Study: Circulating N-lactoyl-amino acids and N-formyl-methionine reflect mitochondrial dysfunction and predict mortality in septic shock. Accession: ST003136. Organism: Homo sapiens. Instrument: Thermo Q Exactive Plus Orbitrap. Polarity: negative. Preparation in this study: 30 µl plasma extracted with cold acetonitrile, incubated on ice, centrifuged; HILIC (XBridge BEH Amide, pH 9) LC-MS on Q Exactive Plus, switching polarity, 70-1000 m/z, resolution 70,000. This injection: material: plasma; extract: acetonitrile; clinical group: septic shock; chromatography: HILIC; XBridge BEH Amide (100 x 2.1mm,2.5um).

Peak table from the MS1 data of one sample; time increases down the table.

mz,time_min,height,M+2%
127.051,3.64,1.4e6,-
128.035,3.64,1.2e6,-
335.102,3.64,5.0e5,-
262.620,3.64,4.9e5,-
535.219,3.64,3.8e5,-
325.093,3.64,2.4e5,-
437.085,3.64,2.4e5,-
526.248,3.64,1.9e5,-
275.105,3.64,1.3e5,-
199.038,3.66,1.6e6,-
307.086,3.66,1.6e6,-
159.103,3.66,1.2e6,-
252.088,3.66,1.0e6,-
528.264,3.66,7.1e5,-
139.985,3.66,6.7e5,-
242.117,3.66,5.8e5,-
295.129,3.66,4.8e5,-
282.080,3.66,3.6e5,-
84.951,3.66,2.4e5,-
465.249,3.66,2.3e5,-
544.084,3.66,1.9e5,-
337.098,3.66,1.7e5,-
136.010,3.68,1.6e6,-
421.052,3.68,1.4e6,-
335.135,3.68,1.2e6,-
277.096,3.68,1.0e6,-
359.069,3.68,8.5e5,-
363.166,3.68,8.5e5,-
339.120,3.68,6.4e5,-
201.035,3.68,6.3e5,-
233.045,3.68,6.3e5,-
457.029,3.68,5.0e5,-
329.088,3.68,4.5e5,-
279.233,3.68,4.4e5,-
279.092,3.68,4.1e5,-
138.056,3.68,4.0e5,-
195.976,3.68,2.9e5,-
611.380,3.68,2.4e5,-
198.065,3.68,1.9e5,-
72.009,3.68,1.8e5,-
